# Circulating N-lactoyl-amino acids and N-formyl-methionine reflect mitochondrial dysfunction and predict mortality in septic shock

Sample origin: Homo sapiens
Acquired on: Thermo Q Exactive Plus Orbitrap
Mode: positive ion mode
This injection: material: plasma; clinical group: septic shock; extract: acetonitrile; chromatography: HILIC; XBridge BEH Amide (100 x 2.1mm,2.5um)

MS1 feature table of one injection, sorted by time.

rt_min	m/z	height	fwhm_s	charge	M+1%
5.28	348.202	1.1e5	8	-	-
5.28	119.085	1.0e5	16	-	-
5.30	134.081	1.7e6	12	1	5
5.30	76.076	8.0e5	9	-	-
5.30	206.048	7.1e5	5	-	-
5.30	215.139	7.0e5	21	1	13
5.30	267.109	6.8e5	5	-	-
5.30	74.096	6.1e5	29	-	-
5.30	227.128	5.0e5	5	-	-
5.30	252.143	4.6e5	6	2	22
5.30	245.139	4.3e5	5	-	-
5.30	593.180	4.2e5	5	-	-
5.30	205.101	3.6e5	6	-	-
5.30	388.074	3.0e5	6	-	-
5.30	262.165	2.6e5	5	-	-
5.30	370.064	2.1e5	13	-	-
5.30	503.279	2.0e5	5	-	-
5.30	242.046	1.8e5	5	-	-
5.30	432.064	1.5e5	6	-	-
5.30	360.202	1.4e5	7	-	-
5.30	209.117	1.1e5	13	-	-
5.32	114.092	1.7e6	9	1	6
5.32	233.063	1.3e6	6	-	-
5.32	88.076	6.6e5	12	-	-
5.32	213.000	5.6e5	7	-	-
5.32	216.098	5.1e5	6	-	-
5.32	100.076	4.5e5	16	-	-
5.32	195.038	4.2e5	4	-	-
5.32	123.078	3.1e5	4	-	-
5.32	381.028	2.9e5	6	-	-
5.32	226.155	2.7e5	7	-	-
5.32	75.055	2.2e5	12	-	-
5.32	173.056	1.9e5	5	-	-
5.32	396.039	1.6e5	6	-	-
5.32	187.144	1.5e5	11	-	-
5.32	178.107	1.4e5	5	-	-
5.32	170.093	1.1e5	16	-	-
5.34	120.066	1.1e6	7	-	-
5.34	531.182	4.8e5	5	-	-
5.34	283.094	3.1e5	6	-	-
5.34	492.187	1.6e5	5	-	-
5.34	281.079	1.2e5	8	-	-
5.34	175.144	1.1e5	5	-	-
5.36	219.027	1.4e6	5	-	-
5.36	86.060	1.3e6	5	-	-
5.36	225.047	9.5e5	5	-	-
5.36	160.097	9.2e5	8	-	-
5.36	378.139	6.6e5	5	-	-
5.36	162.076	5.2e5	6	-	-
5.36	160.108	4.3e5	5	-	-
5.36	279.048	4.1e5	5	-	-
5.36	159.076	3.3e5	6	-	-
5.36	399.069	2.7e5	5	-	-
5.36	375.098	2.5e5	6	-	-
5.36	131.082	2.5e5	5	-	-
5.36	117.102	1.8e5	6	-	-
5.36	446.135	1.6e5	5	-	-
5.38	78.956	2.3e5	5	-	-
5.40	160.901	1.7e6	6	-	-
5.40	314.787	7.9e5	5	-	-
5.40	376.788	4.2e5	4	-	-
5.40	120.966	4.2e5	8	-	-
5.40	198.053	3.2e5	4	-	-
5.40	162.899	2.3e5	6	-	-
5.40	282.903	2.2e5	6	-	-
5.40	316.785	2.2e5	5	-	-
5.40	234.840	2.1e5	5	-	-
5.42	375.936	9.2e5	3	-	-
5.42	268.142	7.6e5	5	-	-
5.42	181.980	4.9e5	4	-	-
5.42	218.993	4.6e5	5	-	-
5.42	256.982	4.5e5	7	-	-
5.42	274.910	4.4e5	8	-	-
5.42	244.947	4.0e5	7	-	-
5.42	279.110	3.9e5	6	-	-
5.42	191.982	3.3e5	7	-	-
5.42	136.927	2.4e5	14	-	-
5.42	454.832	1.9e5	14	-	-
5.42	670.715	1.8e5	5	-	-
5.42	632.760	1.7e5	6	-	-
5.42	232.074	1.7e5	5	-	-
5.42	534.785	1.7e5	5	-	-
5.42	263.002	1.6e5	5	-	-
5.42	212.956	1.3e5	5	-	-
5.44	140.936	1.7e6	5	-	-
5.44	122.925	1.0e6	19	-	-
5.44	166.951	8.6e5	17	-	-
5.44	668.736	4.2e5	6	-	-
5.44	610.851	3.8e5	8	-	-
5.44	138.932	2.9e5	7	-	-
5.44	526.772	2.7e5	6	-	-
5.44	902.650	2.3e5	5	-	-
5.44	114.893	2.3e5	9	-	-
5.44	176.865	2.2e5	20	-	-
5.44	248.993	1.7e5	5	-	-
5.44	610.716	1.6e5	5	-	-
5.44	634.761	1.4e5	5	-	-
5.46	628.803	1.7e6	16	1	16
5.46	862.714	1.6e6	6	1	37
5.46	532.845	1.6e6	12	1	16
5.46	960.691	9.9e5	6	1	38
5.46	414.897	9.3e5	9	-	-
5.46	318.879	8.9e5	14	-	-
5.46	584.814	8.3e5	15	-	-
5.46	176.869	7.5e5	7	-	-
5.46	532.825	7.1e5	16	1	17
5.46	388.861	7.1e5	15	-	-
5.46	132.065	6.9e5	9	-	-
5.46	716.747	6.0e5	7	1	59
5.46	176.867	5.8e5	15	-	-
5.46	814.725	5.7e5	3	-	-
5.46	512.874	5.5e5	9	-	-
5.46	488.835	5.4e5	16	-	-
5.46	617.772	4.7e5	6	-	-
5.46	376.825	4.3e5	17	-	-
5.46	618.770	4.3e5	6	-	-
5.46	715.749	4.3e5	6	-	-
5.46	136.921	4.2e5	6	-	-
5.46	586.813	4.1e5	15	-	-
5.46	687.726	3.9e5	5	-	-
5.46	804.672	3.8e5	6	-	-
5.46	785.703	3.8e5	8	1	80
5.46	835.690	3.8e5	5	-	-
5.46	826.776	3.7e5	12	-	-
5.46	736.714	3.6e5	7	-	-
5.46	706.695	3.2e5	7	-	-
5.46	834.693	3.1e5	7	-	-
5.46	514.832	3.1e5	12	-	-
5.46	866.709	3.0e5	10	-	-
5.46	696.781	2.9e5	9	-	-
5.46	619.770	2.8e5	6	-	-
5.46	638.738	2.7e5	8	-	-
5.46	572.780	2.6e5	6	-	-
5.46	390.858	2.5e5	15	-	-
5.46	236.903	2.5e5	15	-	-
5.46	416.855	2.4e5	10	-	-
5.46	647.791	2.4e5	5	-	-
5.46	637.739	2.3e5	6	-	-
5.46	84.911	2.2e5	22	-	-
5.46	514.872	2.1e5	12	-	-
5.46	768.734	2.0e5	8	-	-
5.46	708.828	1.9e5	5	-	-
5.46	833.694	1.7e5	9	-	-
5.46	490.834	1.5e5	6	-	-
5.46	924.752	1.4e5	10	-	-
5.46	264.928	1.1e5	12	-	-
5.48	530.827	1.8e6	16	-	-
5.48	822.779	1.7e6	10	1	19
5.48	630.822	1.4e6	10	1	15
5.48	434.867	1.3e6	14	1	12
5.48	90.055	1.0e6	7	-	-
5.48	920.757	8.3e5	7	-	-
5.48	922.754	5.8e5	9	-	-
5.48	728.801	5.4e5	8	-	-
5.48	136.949	4.6e5	19	-	-
5.48	136.957	4.5e5	13	-	-
5.48	474.803	4.5e5	15	-	-
5.48	320.877	4.4e5	12	-	-
5.48	686.727	4.0e5	7	-	-
5.48	670.757	3.9e5	7	-	-
5.48	806.669	3.8e5	6	-	-
5.48	136.924	3.8e5	7	-	-
5.48	964.683	3.7e5	5	-	-
5.48	884.678	3.5e5	10	-	-
5.48	933.667	3.4e5	5	-	-
5.48	110.027	3.4e5	5	-	-
5.48	208.014	3.3e5	8	-	-
5.48	416.895	3.1e5	13	-	-
5.48	768.714	3.0e5	13	-	-
5.48	136.930	2.9e5	16	-	-
5.48	784.704	2.8e5	8	-	-
5.48	185.939	2.8e5	5	-	-
5.48	717.248	2.1e5	5	-	-
5.48	83.222	2.1e5	15	-	-
5.48	745.768	2.1e5	7	-	-
5.48	315.879	2.0e5	12	-	-
5.48	168.949	2.0e5	15	-	-
5.48	612.850	1.8e5	5	-	-
5.48	612.809	1.5e5	10	-	-
5.48	308.850	1.4e5	5	-	-
5.48	362.905	1.4e5	15	-	-
5.50	403.931	7.0e5	6	-	-
5.50	220.902	5.7e5	15	-	-
5.50	136.932	5.7e5	9	-	-
5.50	170.058	3.3e5	8	-	-
5.50	265.035	2.4e5	5	-	-
5.50	332.862	1.7e5	16	-	-
5.50	121.916	1.5e5	13	-	-
5.50	332.692	1.5e5	10	-	-
5.50	176.797	1.2e5	20	-	-
5.52	390.947	1.7e6	5	-	-
5.52	687.888	1.2e6	5	-	-
5.52	660.862	9.6e5	7	-	-
5.52	305.954	6.1e5	6	-	-
5.52	756.838	5.9e5	6	-	-
5.52	86.060	5.8e5	5	-	-
5.52	689.888	5.4e5	5	-	-
5.52	209.975	5.1e5	5	-	-
5.52	121.923	4.9e5	20	-	-
5.52	755.829	4.6e5	6	-	-
